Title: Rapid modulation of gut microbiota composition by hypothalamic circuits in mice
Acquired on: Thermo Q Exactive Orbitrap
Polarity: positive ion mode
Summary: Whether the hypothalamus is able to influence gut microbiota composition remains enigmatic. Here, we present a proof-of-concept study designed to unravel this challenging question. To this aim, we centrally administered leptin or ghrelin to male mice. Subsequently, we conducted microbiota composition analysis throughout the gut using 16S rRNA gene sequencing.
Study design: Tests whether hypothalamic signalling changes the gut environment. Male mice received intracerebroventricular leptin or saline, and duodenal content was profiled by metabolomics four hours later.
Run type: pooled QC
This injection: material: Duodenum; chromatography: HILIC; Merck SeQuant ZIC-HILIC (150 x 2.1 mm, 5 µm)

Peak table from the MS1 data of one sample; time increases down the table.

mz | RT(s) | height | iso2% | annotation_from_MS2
84.0636 | 9 | 2.1e6 | - |
144.9821 | 19 | 3.1e6 | - |
84.0807 | 19 | 1.2e6 | - |
116.0705 | 19 | 1.2e6 | - | C5H10NO2+
81.0448 | 42 | 1.5e7 | - | C4H5N2+
144.9821 | 42 | 3.2e6 | - |
114.0662 | 42 | 2.7e6 | - |
130.0862 | 42 | 2.3e6 | - | C6H12NO2+
130.1590 | 42 | 1.8e6 | - |
74.0964 | 42 | 1.0e6 | - |
680.4797 | 52 | 2.3e6 | - |
228.1957 | 55 | 3.6e6 | - | C13H26NO2+
244.1905 | 55 | 2.9e6 | - | C13H26NO3+
520.5081 | 55 | 1.5e6 | - | C34H66NO2+
372.3103 | 55 | 1.1e6 | - |
207.1590 | 58 | 2.7e6 | - |
224.1855 | 58 | 2.3e6 | - |
121.0647 | 58 | 1.2e6 | - |
83.0604 | 62 | 1.2e8 | - |
74.0601 | 62 | 7.4e6 | - |
144.9821 | 62 | 1.8e6 | - |
84.0574 | 62 | 9.9e5 | - |
130.1590 | 65 | 1.0e6 | - |
533.3252 | 75 | 2.9e6 | 3 |
130.0862 | 75 | 2.7e6 | - | C6H12NO2+
593.3327 | 75 | 1.8e6 | - |
74.0964 | 75 | 1.0e6 | - |
595.3488 | 79 | 7.2e6 | 7 |
275.1420 | 79 | 2.5e6 | - |
81.0448 | 82 | 1.6e7 | - |
261.1264 | 82 | 1.3e6 | - | C11H21N2O3S+
144.9821 | 86 | 3.1e6 | - |
195.1226 | 86 | 1.9e6 | - |
130.1590 | 86 | 1.9e6 | - |
226.1435 | 89 | 3.2e6 | - | C12H20NO3+
342.2381 | 89 | 1.1e6 | - |
256.1751 | 89 | 1.1e6 | - |
245.1492 | 89 | 1.1e6 | - |
123.0552 | 92 | 3.7e8 | - |
83.0603 | 92 | 7.0e7 | - |
219.0795 | 92 | 5.6e7 | - | C8H15N2O3S+
426.3206 | 92 | 3.9e6 | - |
124.0523 | 92 | 2.8e6 | - |
205.0640 | 95 | 1.9e6 | - | C7H13N2O3S+
263.1057 | 99 | 1.5e6 | - | C10H19N2O4S+
83.0603 | 102 | 6.4e7 | - |
81.0448 | 102 | 1.5e7 | - |
220.1177 | 102 | 9.9e6 | - | pantothenic acid, C9H17NO5 [M+H]+
340.0844 | 102 | 1.4e6 | - | C15H18NO6S+
357.1109 | 102 | 1.0e6 | - | C15H21N2O6S+
716.5666 | 105 | 1.2e6 | - | C40H77NO9 [M+H]+
153.0658 | 108 | 9.8e6 | - | C7H9N2O2+
486.2377 | 108 | 2.2e6 | - |
177.0657 | 108 | 1.1e6 | - |
203.1025 | 115 | 3.9e6 | - |
132.1018 | 115 | 1.7e6 | - |
90.0549 | 115 | 1.3e6 | - |
330.2019 | 115 | 1.2e6 | - |
183.0764 | 121 | 1.4e6 | - | C8H11N2O3+
429.2703 | 121 | 1.1e6 | - |
100.0756 | 128 | 1.6e6 | - | C5H10NO+
534.2589 | 128 | 1.0e6 | - | C22H40N5O8S+
734.5770 | 134 | 1.4e6 | 13 | C40H80NO10+
83.0603 | 138 | 6.1e7 | - |
146.9802 | 138 | 1.2e6 | - |
456.2812 | 138 | 1.1e6 | - |
231.1337 | 141 | 1.7e6 | - |
345.1764 | 151 | 4.3e6 | - |
130.1590 | 158 | 1.6e6 | - |
132.1018 | 158 | 1.2e6 | - |
515.3147 | 161 | 4.8e6 | 2 |
498.2879 | 161 | 1.6e6 | 2 |
83.0603 | 164 | 7.2e7 | - |
81.0448 | 164 | 1.5e7 | - |
483.3424 | 164 | 2.5e6 | - |
150.0582 | 164 | 2.0e6 | - |
466.3158 | 164 | 1.2e6 | - |
331.2045 | 167 | 1.2e6 | 4 |
217.1181 | 171 | 2.4e6 | - |
130.1590 | 171 | 1.7e6 | - |
162.0583 | 174 | 8.8e7 | 1 | C6H12NO2S+
166.0653 | 174 | 6.7e6 | 4 |
86.0599 | 174 | 2.4e6 | - | C4H8NO+
500.2486 | 177 | 1.1e6 | - | C24H38NO10+
156.0767 | 184 | 2.0e6 | - | C6H10N3O2+
326.3776 | 184 | 1.6e6 | - |
531.3097 | 187 | 8.6e6 | 3 | C26H47N2O7S+
95.0603 | 187 | 7.7e6 | - | C5H7N2+
514.2830 | 187 | 1.1e6 | 5 |
83.0603 | 190 | 9.3e7 | - |
332.3307 | 190 | 4.8e7 | 3 | C23H42N [M]+
81.0447 | 190 | 1.6e7 | - | C4H5N2+
304.2996 | 194 | 1.4e8 | 2 | C21H38N [M]+
102.0658 | 194 | 2.6e6 | - |
62.0432 | 200 | 3.1e6 | - |
61.0383 | 200 | 1.5e6 | - |
100.0757 | 200 | 1.2e6 | - |
238.0991 | 203 | 1.3e6 | 31 | C13H17ClNO+
284.3308 | 213 | 2.4e6 | - | C19H42N+
130.1590 | 213 | 2.0e6 | - |
100.0756 | 213 | 1.4e6 | - |
325.2270 | 220 | 1.2e6 | - | Denatonium, C21H29N2O [M]+
148.0426 | 223 | 6.0e6 | 5 | C5H10NO2S+
214.2528 | 223 | 2.4e6 | - |
146.9803 | 223 | 1.5e6 | - |
258.2789 | 223 | 1.3e6 | - | C16H36NO+
144.9821 | 226 | 3.3e6 | - |
517.3306 | 229 | 1.3e7 | 3 |
500.3038 | 229 | 4.7e6 | 3 |
230.2476 | 229 | 2.0e6 | - |
130.1590 | 239 | 5.3e6 | - |
531.3099 | 242 | 8.4e6 | 2 | C26H47N2O7S+
83.0604 | 252 | 5.9e7 | - |
83.0603 | 262 | 6.9e7 | - |
268.1038 | 262 | 1.6e7 | 1 |
144.9821 | 262 | 2.9e6 | - |
146.9803 | 262 | 1.4e6 | - |
137.0456 | 265 | 4.3e7 | - |
139.0501 | 265 | 9.7e6 | - | Urocanic acid, C6H6N2O2 [M+H]+
130.0862 | 265 | 2.1e6 | - | C6H12NO2+
74.0964 | 265 | 1.2e6 | - |
116.0706 | 265 | 1.1e6 | - | C5H10NO2+
84.0807 | 268 | 1.3e6 | - | C5H10N+
137.0404 | 272 | 1.4e6 | - |
137.0458 | 275 | 2.8e8 | - |
273.0840 | 275 | 2.4e7 | 2 |
81.0448 | 275 | 1.6e7 | - | C4H5N2+
138.0429 | 275 | 4.1e6 | 1 |
159.0277 | 275 | 1.2e6 | - |
178.0722 | 275 | 1.1e6 | - | C7H8N5O+
136.0618 | 285 | 3.5e6 | - | C5H6N5+
81.0448 | 288 | 1.6e7 | - | C4H5N2+
189.0869 | 288 | 3.9e6 | - | Aceglutamide, C7H12N2O4 [M+H]+
144.9821 | 288 | 3.2e6 | - |
377.1452 | 298 | 4.1e6 | 2 | C17H21N4O6+
226.1436 | 298 | 2.3e6 | - | C12H20NO3+
132.1019 | 298 | 1.2e6 | - | C6H14NO2+
153.0407 | 311 | 7.3e6 | - |
448.3419 | 311 | 4.5e6 | - | CAR 20:4, C27H45NO4 [M+H]+
454.3888 | 311 | 3.5e6 | - | C27H52NO4+
81.0448 | 314 | 1.5e7 | - | C4H5N2+
452.3731 | 314 | 2.0e6 | - | C27H50NO4+
426.3576 | 317 | 1.6e7 | - | C25H48NO4+
428.3733 | 317 | 9.6e6 | 4 |
424.3418 | 321 | 2.0e7 | - | C25H46NO4+
400.3418 | 324 | 2.6e7 | 3 | C23H46NO4+
84.0637 | 324 | 4.1e6 | - |
422.3260 | 324 | 1.5e6 | - | C25H44NO4+
84.0807 | 324 | 1.3e6 | - |
130.1590 | 324 | 1.2e6 | - |
398.3262 | 327 | 4.5e6 | - | C23H44NO4+
396.3105 | 327 | 2.3e6 | - | C23H42NO4+
533.3256 | 330 | 2.1e7 | 4 |
382.2947 | 330 | 2.9e6 | 2 | C22H40NO4+
370.2948 | 330 | 2.9e6 | - | C21H40NO4+
516.2987 | 330 | 2.6e6 | 4 |
146.1175 | 340 | 1.0e7 | - |
372.3105 | 340 | 3.2e6 | 3 | CAR 14:0, C21H41NO4 [M+H]+
182.1539 | 340 | 1.5e6 | - | C11H20NO+
368.2791 | 343 | 1.2e6 | - | C21H38NO4+
81.0448 | 350 | 1.4e7 | - | C4H5N2+
344.2791 | 350 | 1.6e6 | 2 |
531.3100 | 353 | 2.4e7 | - | C26H47N2O7S+
514.2830 | 353 | 3.3e6 | - |
144.9821 | 356 | 2.4e6 | - |
146.9803 | 356 | 1.1e6 | - |
506.2780 | 363 | 1.5e6 | - |
130.1590 | 363 | 1.5e6 | - |
102.1277 | 363 | 1.3e6 | - |
95.0603 | 366 | 7.6e6 | - | C5H7N2+
316.2478 | 366 | 1.4e6 | - | C17H34NO4+
146.9803 | 366 | 1.3e6 | - |
132.1018 | 366 | 1.2e6 | - | C6H14NO2+
314.2321 | 369 | 1.1e6 | - | C17H32NO4+
88.1118 | 376 | 2.9e6 | - |
480.2773 | 376 | 2.2e6 | 3 |
288.2166 | 379 | 1.6e6 | - |
113.1073 | 379 | 1.5e6 | - |
456.3316 | 379 | 1.2e6 | - | CAR 18:2;O2, C25H45NO6 [M+H]+
533.3256 | 382 | 2.5e7 | 3 |
88.1120 | 382 | 1.9e7 | - |
83.0604 | 385 | 1.2e8 | - |
516.2989 | 385 | 8.0e6 | 4 |
748.5270 | 389 | 1.7e6 | - |
776.5584 | 389 | 1.4e6 | 26 |
752.5581 | 389 | 1.1e6 | - | C43H79NO7P+
300.2894 | 392 | 2.4e6 | - |
724.5272 | 392 | 1.5e6 | 13 | C41H75NO7P+
768.5532 | 395 | 7.4e6 | 12 |
792.5530 | 395 | 2.0e6 | 18 | PE 40:6, C45H78NO8P [M+H]+
766.5371 | 395 | 1.4e6 | - | PE 38:5, C43H76NO8P [M+H]+
764.5219 | 395 | 1.3e6 | - | PE 38:6, C43H74NO8P [M+H]+
84.0806 | 399 | 3.4e6 | - |
156.1382 | 399 | 2.4e6 | - |
260.1853 | 399 | 2.4e6 | - |
740.5218 | 399 | 2.4e6 | - | PE 36:4, C41H74NO8P [M+H]+
60.0446 | 399 | 1.1e6 | - |
742.5369 | 402 | 2.3e6 | - |
83.0603 | 405 | 1.5e8 | - |
744.5529 | 405 | 6.4e6 | 12 |
74.0600 | 405 | 4.2e6 | - |
716.5217 | 405 | 3.1e6 | 12 | PE 34:2, C39H74NO8P [M+H]+
533.3255 | 409 | 6.1e7 | 4 |
516.2988 | 409 | 1.1e7 | 3 |
498.2881 | 409 | 2.2e6 | - | C26H44NO6S+
130.0862 | 409 | 1.5e6 | - | C6H12NO2+
84.0574 | 412 | 1.4e6 | - |
102.0913 | 412 | 1.2e6 | - |
83.0603 | 415 | 1.6e8 | - |
246.1698 | 415 | 9.4e6 | 1 |
74.0600 | 418 | 4.7e6 | - |
344.2539 | 418 | 2.6e6 | - |
146.9803 | 418 | 1.4e6 | - |
132.1019 | 422 | 1.5e6 | - | C6H14NO2+
74.0601 | 425 | 1.8e7 | - |
142.1226 | 425 | 5.0e6 | - |
74.0964 | 425 | 5.0e6 | - |
144.9821 | 425 | 3.7e6 | - |
160.1331 | 425 | 2.3e6 | - | C8H18NO2+
154.0862 | 428 | 5.4e6 | - | C8H12NO2+
84.0807 | 428 | 3.7e6 | - |
130.1590 | 428 | 2.2e6 | - |
279.1700 | 428 | 2.2e6 | - |
146.9803 | 428 | 1.6e6 | - |
81.0449 | 431 | 1.4e7 | - | C4H5N2+
232.1542 | 434 | 4.2e7 | - | C11H22NO4+
116.1070 | 434 | 1.6e7 | - | C6H14NO+
245.1857 | 434 | 6.4e6 | - |
144.9821 | 434 | 3.4e6 | - |
60.0447 | 434 | 1.1e6 | - |
81.0448 | 438 | 1.6e7 | - | C4H5N2+
84.0637 | 438 | 6.9e6 | - |
128.1069 | 438 | 5.0e6 | - | C7H14NO+
342.2383 | 438 | 1.5e6 | 2 |
497.1333 | 438 | 1.4e6 | - |
84.0574 | 438 | 1.1e6 | - |
95.0603 | 441 | 7.6e6 | - | C5H7N2+
137.0458 | 444 | 5.2e7 | - |
269.0878 | 444 | 4.5e7 | - |
81.0448 | 444 | 1.7e7 | - |
100.0756 | 444 | 2.8e6 | - |
123.0552 | 447 | 1.9e6 | - | Nicotinamide, C6H6N2O [M+H]+
788.5433 | 447 | 1.8e6 | 15 | PS 36:2, C42H78NO10P [M+H]+
330.2382 | 447 | 1.5e6 | 22 |
265.1544 | 447 | 1.5e6 | - |
61.0399 | 447 | 1.3e6 | - |
84.0637 | 451 | 4.9e6 | - |
311.1598 | 451 | 3.3e6 | - |
130.0863 | 451 | 2.3e6 | - | C6H12NO2+
132.1019 | 451 | 2.0e6 | - | C6H14NO2+
222.0970 | 451 | 1.0e6 | - | C8H16NO6+
318.3000 | 454 | 4.5e6 | - |
279.1700 | 454 | 2.2e6 | - |
114.0913 | 454 | 1.8e6 | - | C6H12NO+
328.2227 | 454 | 1.4e6 | 4 |
549.3203 | 454 | 1.3e6 | - |
106.0685 | 457 | 5.8e6 | - | C4H12NS+
502.2926 | 457 | 1.3e6 | - |
466.3292 | 457 | 1.2e6 | - |
182.0482 | 457 | 1.1e6 | - |
130.0863 | 461 | 2.8e6 | - | C6H12NO2+
438.2976 | 461 | 2.6e6 | - |
158.1539 | 461 | 1.5e6 | - |
161.1073 | 464 | 3.0e6 | - |
144.0807 | 464 | 2.3e6 | - | C10H10N+
478.2926 | 464 | 1.8e6 | - |
189.1233 | 464 | 1.2e6 | - | C8H17N2O3+
218.1386 | 467 | 2.9e7 | - |
482.3239 | 467 | 1.5e7 | - |
231.1701 | 467 | 1.1e7 | - |
480.3083 | 467 | 3.5e6 | - | LPE 18:1, C23H46NO7P [M+H]+
318.1907 | 467 | 2.1e6 | - | CAR 8:1;O2, C15H27NO6 [M+H]+
263.1421 | 467 | 1.7e6 | - | C11H23N2O3S+
454.2924 | 470 | 1.0e7 | - | LPE 16:0, C21H44NO7P [M+H]+
95.0603 | 470 | 8.5e6 | - | C5H7N2+
144.9821 | 470 | 4.5e6 | 47 |
316.2227 | 470 | 1.4e6 | - | C15H30N3O4+
84.0574 | 470 | 1.2e6 | - |
229.1544 | 474 | 2.4e7 | - | C11H21N2O3+
81.0448 | 474 | 1.9e7 | 1 | C4H5N2+
84.0637 | 474 | 6.8e6 | - |
100.0756 | 474 | 3.3e6 | - |
495.2962 | 474 | 3.0e6 | - | C28H39N4O4+
132.1019 | 474 | 2.7e6 | - |
160.1332 | 477 | 2.0e8 | - | C8H18NO2+
207.1127 | 477 | 2.4e7 | - | C11H15N2O2+
114.0913 | 480 | 3.4e6 | - | C6H12NO+
493.2807 | 480 | 1.9e6 | - | C28H37N4O4+
173.1284 | 483 | 1.4e7 | - | C8H17N2O2+
834.5998 | 483 | 6.4e6 | - | PC 40:6, C48H84NO8P [M+H]+
831.5719 | 483 | 1.1e6 | - |
83.0603 | 487 | 1.4e8 | - |
782.5697 | 487 | 7.6e7 | 20 |
810.6001 | 487 | 3.5e7 | 14 | PC 38:4, C46H84NO8P [M+H]+
806.5688 | 487 | 1.5e7 | - | PC 38:6, C46H80NO8P [M+H]+
808.5837 | 487 | 1.0e7 | - |
780.5532 | 487 | 2.7e6 | - | PC 36:5, C44H78NO8P [M+H]+
384.1146 | 487 | 1.3e6 | - | S-N6-succinyladenosine, C14H17N5O8 [M+H]+
786.6002 | 493 | 5.3e7 | 14 | PC 36:2, C44H84NO8P [M+H]+
756.5531 | 493 | 3.2e6 | - |
772.5841 | 493 | 1.4e6 | - | C43H83NO8P+
758.5693 | 497 | 1.1e8 | 16 | PC 34:2, C42H80NO8P [M+H]+
84.2843 | 497 | 6.0e6 | - |
302.2070 | 497 | 1.1e6 | - |
166.0861 | 500 | 2.6e8 | - | Phenylalanine, C9H11NO2 [M+H]+
120.0807 | 500 | 4.5e7 | - | C8H10N+
176.1132 | 500 | 2.2e7 | - |
95.0603 | 500 | 7.0e6 | - | C5H7N2+
129.1045 | 500 | 3.6e6 | - |
734.5684 | 500 | 2.9e6 | - |
204.1226 | 503 | 1.9e8 | - | Acetylcarnitine, C9H17NO4 [M+H]+
74.0964 | 503 | 1.7e6 | - |
84.0807 | 503 | 1.6e6 | - |
104.1097 | 506 | 3.8e7 | 11 |
104.1088 | 506 | 3.4e7 | 12 |
104.1108 | 506 | 1.2e7 | - |
104.1116 | 506 | 7.2e6 | - |
182.0297 | 506 | 1.0e6 | - |
104.1048 | 509 | 1.8e7 | 23 |
207.2063 | 509 | 8.3e6 | - |
60.0810 | 509 | 3.8e6 | - |
104.1003 | 509 | 2.3e6 | - |
332.2174 | 509 | 1.2e6 | - |
105.1102 | 513 | 1.0e8 | - |
83.0603 | 513 | 9.4e7 | - |
104.1031 | 513 | 1.2e7 | 4 |
86.0964 | 513 | 1.2e7 | - |
104.1350 | 513 | 4.6e6 | - |
104.0777 | 513 | 3.8e6 | - |
104.1009 | 513 | 2.5e6 | - |
132.1018 | 516 | 4.6e8 | - |
114.0661 | 516 | 4.2e7 | - | C4H8N3O+
139.1189 | 516 | 2.9e7 | - |
159.1126 | 516 | 5.3e6 | - | C7H15N2O2+
373.2439 | 516 | 1.6e6 | - |
133.0989 | 516 | 1.6e6 | - |
81.0447 | 519 | 1.9e7 | - |
105.1046 | 519 | 1.8e6 | - |
144.9820 | 519 | 1.8e6 | 45 |
366.2018 | 519 | 1.4e6 | - |
95.0603 | 522 | 8.4e6 | - | C5H7N2+
203.1389 | 522 | 8.0e6 | - | C9H19N2O3+
229.1544 | 522 | 1.6e6 | - |
276.1437 | 522 | 1.4e6 | - |
703.5748 | 525 | 5.0e7 | 10 |
133.1053 | 525 | 1.5e7 | - |
86.0964 | 525 | 7.4e6 | - |
130.0863 | 525 | 6.3e6 | 5 | C6H12NO2+
262.1646 | 525 | 4.5e6 | - | CAR 5:0;O, C12H23NO5 [M+H]+
148.1331 | 525 | 2.3e6 | - |
83.0603 | 529 | 1.1e8 | - |
146.1175 | 529 | 5.2e7 | - | C7H16NO2+
689.5587 | 529 | 3.2e6 | - |
92.1102 | 529 | 1.0e6 | - |
205.0971 | 532 | 3.8e7 | - | Tryptophan, C11H12N2O2 [M+H]+
188.0705 | 532 | 9.7e6 | - |
141.0658 | 532 | 9.1e6 | - |
544.3394 | 532 | 6.4e6 | - | LPC 20:4, C28H50NO7P [M+H]+
160.1331 | 532 | 3.6e6 | - | C8H18NO2+
100.0757 | 532 | 2.2e6 | - |
123.0552 | 532 | 2.0e6 | - | C6H7N2O+
568.3394 | 532 | 2.0e6 | - | LPC 22:6, C30H50NO7P [M+H]+
520.3397 | 535 | 1.3e7 | - | LPC 18:2, C26H50NO7P [M+H]+
284.0985 | 535 | 4.6e6 | - | C10H14N5O5+
237.1230 | 535 | 1.3e6 | - | C12H17N2O3+
116.1070 | 538 | 1.7e6 | - | C6H14NO+
524.3710 | 542 | 2.3e7 | 5 | LPC 18:0, C26H54NO7P [M+H]+
613.2817 | 542 | 4.7e6 | - |
522.3554 | 542 | 4.3e6 | - |
90.0913 | 542 | 1.6e6 | - |
496.3397 | 545 | 9.5e7 | 4 | LPC 16:0, C24H50NO7P [M+H]+
81.0447 | 545 | 1.6e7 | - | C4H5N2+
103.0865 | 545 | 7.2e6 | - | C4H11N2O+
81.0448 | 548 | 1.8e7 | - | C4H5N2+
494.3239 | 548 | 3.8e6 | - |
162.0758 | 548 | 1.2e6 | - | Glutamic acid gamma methyl ester, C6H11NO4 [M+H]+
150.0584 | 552 | 1.0e8 | 4 | Methionine, C5H11NO2S [M+H]+
133.0317 | 552 | 7.7e6 | 4 | C5H9O2S+
138.0486 | 552 | 1.3e6 | - |
158.0678 | 552 | 1.0e6 | - |
163.0535 | 555 | 1.6e6 | - | C5H11N2O2S+
383.2285 | 555 | 1.3e6 | - | C18H31N4O5+
267.1336 | 555 | 1.2e6 | - | C13H19N2O4+
143.1179 | 558 | 2.6e6 | - | C7H15N2O+
133.1055 | 558 | 1.0e6 | - |
120.1019 | 561 | 1.8e7 | - |
244.0926 | 561 | 1.4e7 | - |
112.0505 | 561 | 5.5e6 | - |
141.1134 | 561 | 4.3e6 | - |
100.0756 | 561 | 2.8e6 | - | C5H10NO+
144.9821 | 561 | 1.9e6 | - |
261.1442 | 561 | 1.5e6 | - | C11H21N2O5+
334.1855 | 561 | 1.2e6 | - |
318.2019 | 561 | 1.1e6 | - |
118.0862 | 564 | 5.4e6 | - |
104.1070 | 568 | 7.3e6 | - |
375.2233 | 568 | 1.3e6 | - |
146.0924 | 571 | 4.9e7 | - | 4-guanidinobutanoic acid, C5H11N3O2 [M+H]+
189.1233 | 571 | 8.2e6 | - |
248.1490 | 571 | 7.5e6 | 1 | CAR 4:0;O, C11H21NO5 [M+H]+
